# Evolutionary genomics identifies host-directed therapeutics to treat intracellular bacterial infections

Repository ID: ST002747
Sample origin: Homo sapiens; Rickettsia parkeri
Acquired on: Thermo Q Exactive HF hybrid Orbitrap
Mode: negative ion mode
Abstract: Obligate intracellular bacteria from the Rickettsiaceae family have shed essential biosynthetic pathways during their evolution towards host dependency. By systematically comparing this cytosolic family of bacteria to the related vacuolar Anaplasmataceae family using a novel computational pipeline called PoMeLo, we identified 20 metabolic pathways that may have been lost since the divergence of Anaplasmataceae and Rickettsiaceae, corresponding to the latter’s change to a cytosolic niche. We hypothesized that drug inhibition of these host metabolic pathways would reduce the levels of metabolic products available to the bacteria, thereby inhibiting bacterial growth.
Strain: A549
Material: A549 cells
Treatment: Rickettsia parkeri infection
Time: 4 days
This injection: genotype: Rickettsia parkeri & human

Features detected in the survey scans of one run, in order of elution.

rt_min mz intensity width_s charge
1.75 215.0925 9.8e4 8 -
1.75 209.0455 7.9e5 14 1
1.75 93.0458 4.7e5 13 -
1.78 197.0931 3.1e5 6 -
1.78 267.0576 3.1e5 5 1
1.78 331.0057 1.1e5 6 -
1.80 166.0509 3.0e5 18 -
1.80 299.0682 1.3e5 5 -
1.80 119.9469 1.3e5 5 -
1.82 89.0244 1.0e6 2 -
1.82 191.8551 3.7e5 7 -
1.82 141.8679 3.2e5 7 -
1.82 185.8656 2.0e5 7 -
1.82 143.8650 1.9e5 6 -
1.82 197.8897 1.5e5 8 -
1.86 103.9199 3.0e5 2 -
1.87 168.8869 9.7e5 10 -
1.87 207.9186 8.0e5 30 -
1.87 212.8846 7.3e5 12 -
1.87 122.8939 4.6e5 9 -
1.87 170.8840 2.9e5 11 -
1.87 793.5357 2.0e5 23 -
1.87 295.0801 1.0e5 5 -
1.88 186.8976 2.7e5 7 -
1.88 163.9287 1.9e5 18 -
1.88 234.8557 1.3e5 8 -
1.88 264.9915 9.8e4 10 -
1.88 202.9289 9.7e4 11 -
1.89 226.9090 1.3e5 11 -
1.89 241.8336 2.0e5 3 -
1.89 193.9106 1.0e5 9 -
1.90 224.9087 8.0e5 27 -
1.90 129.9757 2.7e5 30 -
1.90 241.9675 2.7e5 7 -
1.90 232.8587 2.0e5 10 -
1.90 241.9107 1.9e5 7 -
1.90 241.9134 1.8e5 7 -
1.90 149.9126 1.6e5 8 -
1.91 379.8657 1.4e5 7 -
1.91 246.8949 9.8e4 7 -
1.91 89.0244 9.9e5 8 -
1.91 242.8996 4.9e5 8 -
1.91 241.8874 1.4e5 9 -
1.91 252.9163 1.2e5 25 -
1.91 278.8649 1.1e5 8 -
1.92 241.8277 2.6e5 4 -
1.92 124.8910 1.5e5 11 -
1.95 61.9981 2.4e5 2 -
1.96 219.0872 1.1e5 4 -
1.97 167.9794 3.0e5 8 -
1.99 90.9884 1.8e5 3 -
2.00 241.9700 1.7e5 6 -
2.01 61.9972 1.2e6 1 -
2.01 91.0199 2.3e5 5 -
2.01 175.9811 1.4e5 8 -
2.01 201.0768 1.1e5 6 -
2.05 166.0509 2.2e5 11 -
2.05 254.1357 1.8e5 8 -
2.05 101.0607 1.2e5 3 -
2.05 241.8268 1.2e5 5 -
2.07 110.9757 2.3e5 15 -
2.07 68.9957 2.5e5 26 -
2.08 241.9124 9.4e4 3 -
2.09 215.8685 1.5e5 21 -
2.10 359.0780 9.8e5 5 1
2.10 217.8655 1.1e5 8 -
2.12 223.8724 9.8e4 11 -
2.12 246.9274 1.1e5 15 -
2.12 206.8594 9.3e4 11 -
2.13 221.8746 1.4e5 11 -
2.14 242.8995 4.9e5 12 -
2.14 103.9198 3.8e5 2 -
2.14 153.8685 3.8e5 19 -
2.14 155.8655 2.4e5 18 -
2.14 284.8380 2.1e5 15 -
2.14 241.9134 2.1e5 9 -
2.14 204.9319 1.3e5 15 -
2.15 179.8403 2.0e5 17 -
2.15 182.0458 1.7e5 8 -
2.15 176.8368 1.4e5 12 -
2.15 228.8209 1.1e5 12 -
2.15 162.9137 1.1e5 8 -
2.15 794.5386 1.0e5 3 -
2.15 245.9027 9.7e4 7 -
2.16 214.9390 1.3e5 6 -
2.16 148.9701 1.0e5 4 -
2.17 103.9199 4.2e5 3 -
2.17 247.8923 3.0e5 10 -
2.17 60.4751 2.8e5 12 -
2.17 249.9217 2.3e5 15 1
2.17 149.9125 2.1e5 7 -
2.17 159.8867 1.7e5 11 -
2.17 286.8967 1.3e5 10 -
2.17 186.9057 1.2e5 25 -
2.18 276.8677 7.0e5 10 -
2.18 336.8790 3.4e5 10 -
2.18 248.8936 2.0e5 10 -
2.18 244.8967 2.0e5 10 -
2.18 220.8344 1.9e5 12 -
2.18 181.8374 1.9e5 18 -
2.18 303.8868 1.6e5 7 -
2.18 247.8535 1.5e5 11 -
2.18 135.8947 1.3e5 11 -
2.18 88.0040 9.9e4 52 -
2.19 193.9106 1.3e5 12 -
2.19 62.9853 2.7e5 24 -
2.20 136.8916 2.6e5 12 -
2.20 232.8586 2.4e5 12 -
2.20 265.9121 2.0e5 12 -
2.20 278.8649 2.0e5 10 -
2.20 259.8775 1.5e5 12 -
2.20 311.8571 1.4e5 12 -
2.21 161.9135 9.1e5 12 -
2.21 134.8946 8.2e5 12 -
2.21 309.8601 3.1e5 12 -
2.21 241.9715 2.6e5 3 -
2.21 241.9114 2.2e5 11 -
2.21 234.8557 1.7e5 12 -
2.21 91.0204 1.7e5 3 -
2.21 269.9065 1.5e5 10 -
2.21 265.0111 1.1e5 9 -
2.21 214.8241 1.1e5 5 -
2.21 226.8240 9.0e5 13 -
2.21 240.9021 6.6e5 11 -
2.21 231.9428 3.6e5 15 -
2.21 295.0802 3.1e5 12 -
2.21 241.8302 3.1e5 2 -
2.21 149.9125 1.9e5 2 -
2.21 316.9210 1.4e5 12 -
2.22 253.8429 2.8e5 11 -
2.22 213.9166 2.3e5 12 -
2.22 60.4761 2.2e5 13 -
2.22 241.8845 1.9e5 12 -
2.22 214.8210 1.3e5 7 -
2.22 178.8339 1.3e5 12 -
2.22 202.9289 1.1e5 15 -
2.23 180.0335 4.6e5 9 -
2.23 175.0975 1.2e5 3 -
2.23 103.9200 3.5e5 4 -
2.23 162.9398 2.9e5 15 -
2.23 149.9128 1.6e5 3 -
2.24 61.9969 1.0e6 2 -
2.24 282.8411 2.8e5 15 -
2.24 296.0722 1.4e5 12 -
2.25 214.9361 1.2e5 8 -
2.25 342.0767 1.1e5 8 -
2.25 316.9093 1.0e5 18 -
2.26 213.8891 2.1e5 3 -
2.26 215.8861 1.5e5 3 -
2.27 304.0787 2.9e5 5 1
2.27 287.0886 1.0e5 6 -
2.28 114.0196 1.4e5 26 -
2.30 87.0088 4.0e5 55 -
2.30 143.8650 1.6e5 11 -
2.30 299.8662 1.3e5 13 -
2.30 279.0808 1.2e5 5 -
2.31 193.8155 3.2e5 37 -
2.31 141.8678 3.1e5 10 -
2.31 191.8550 2.9e5 9 -
2.31 185.8656 1.9e5 9 -
2.31 297.8691 1.2e5 14 -
2.31 196.8113 1.1e5 14 -
2.32 131.0349 2.5e5 13 -
2.32 87.0451 1.4e5 12 -
2.35 171.0121 7.1e5 9 1
2.35 144.0665 1.7e5 7 -
2.35 119.9469 1.7e5 10 -
2.35 198.8083 1.6e5 23 -
2.35 258.8189 1.1e5 12 -
2.35 219.8453 1.1e5 13 -
2.36 116.9285 6.5e5 10 -
2.36 259.8161 4.6e5 18 -
2.36 316.0584 1.7e5 9 -
2.36 136.9097 9.8e4 20 -
2.36 256.8220 9.4e4 17 -
2.36 253.8268 9.3e4 19 -
2.41 140.9860 1.9e5 21 -
2.42 180.8996 2.1e5 23 -
2.43 116.9285 6.1e5 3 -
2.43 103.0401 5.6e5 16 -
2.43 188.9331 1.1e5 36 -
2.45 102.9568 1.2e5 22 -
2.47 129.0557 1.0e6 8 -
2.47 94.9251 1.1e5 13 -
2.48 116.9285 6.5e5 2 -
2.48 172.0073 2.7e5 11 -
2.48 158.0822 2.7e5 15 -
2.48 242.0469 2.4e5 29 -
2.48 221.9028 2.3e5 17 -
2.48 232.0179 1.4e5 12 -
2.48 192.9286 9.6e4 23 -
2.48 128.0175 1.2e6 11 1
2.48 187.0611 3.3e5 4 -
2.50 331.0058 9.9e4 19 -
2.52 116.9285 6.1e5 122 -
2.53 299.0683 1.2e5 19 -
2.53 406.1476 9.8e4 15 -
2.53 153.1033 9.4e4 18 -
2.53 267.0576 7.3e5 25 -
2.53 269.0546 2.4e5 23 -
